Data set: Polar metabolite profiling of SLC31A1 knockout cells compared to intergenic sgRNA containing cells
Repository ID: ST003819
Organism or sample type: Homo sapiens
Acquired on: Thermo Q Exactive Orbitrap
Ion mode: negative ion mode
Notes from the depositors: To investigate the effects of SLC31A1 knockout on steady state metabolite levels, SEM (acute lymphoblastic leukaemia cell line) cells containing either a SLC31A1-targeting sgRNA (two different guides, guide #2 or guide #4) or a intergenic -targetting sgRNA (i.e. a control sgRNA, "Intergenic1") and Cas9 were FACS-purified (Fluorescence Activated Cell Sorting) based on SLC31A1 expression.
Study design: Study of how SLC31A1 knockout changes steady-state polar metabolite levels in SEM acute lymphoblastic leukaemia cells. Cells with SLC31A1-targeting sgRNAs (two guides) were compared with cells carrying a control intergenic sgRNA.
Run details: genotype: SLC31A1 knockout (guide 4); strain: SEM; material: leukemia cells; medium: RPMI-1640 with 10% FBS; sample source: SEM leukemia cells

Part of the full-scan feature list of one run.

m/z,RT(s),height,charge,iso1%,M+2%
454.968,107,6.6e6,1,18,-
180.013,107,2.9e6,-,-,-
408.981,108,2.6e6,1,20,30
547.962,113,2.8e7,1,23,40
157.123,116,4.6e6,1,11,-
192.049,119,6.3e6,1,10,9
333.092,119,3.8e6,1,18,4
143.108,121,2.5e6,1,8,-
94.981,122,4.4e6,-,-,-
197.009,130,1.2e7,1,9,1
299.041,131,2.7e6,1,14,3
646.988,132,2.8e6,1,28,16
169.992,133,1.1e7,-,-,-
153.023,133,5.1e6,1,3,4
161.989,133,3.0e6,-,-,-
136.994,135,2.8e6,-,-,-
147.020,136,4.9e6,-,-,-
115.076,136,2.7e6,1,10,-
199.976,137,2.5e6,-,-,-
155.986,138,1.4e7,1,6,34
161.036,138,4.5e6,1,9,-
138.020,139,4.3e6,-,-,-
161.989,147,5.1e6,-,-,-
120.999,148,1.4e7,-,-,-
135.056,148,3.0e6,1,7,-
122.007,151,4.5e6,-,-,-
180.988,153,7.8e6,-,-,-
122.007,157,4.5e6,1,8,-
94.980,158,4.4e6,-,-,-
136.994,159,6.0e6,-,-,-
138.020,162,8.0e6,-,-,-
170.001,167,1.2e7,1,8,32
136.994,167,5.9e6,-,-,-
120.999,168,1.8e7,-,-,-
222.982,170,7.3e7,-,-,-
136.994,170,6.6e6,-,-,-
122.007,170,4.5e6,-,-,-
194.011,170,3.9e6,-,-,-
224.978,170,3.3e6,1,12,-
138.020,172,8.4e6,-,-,-
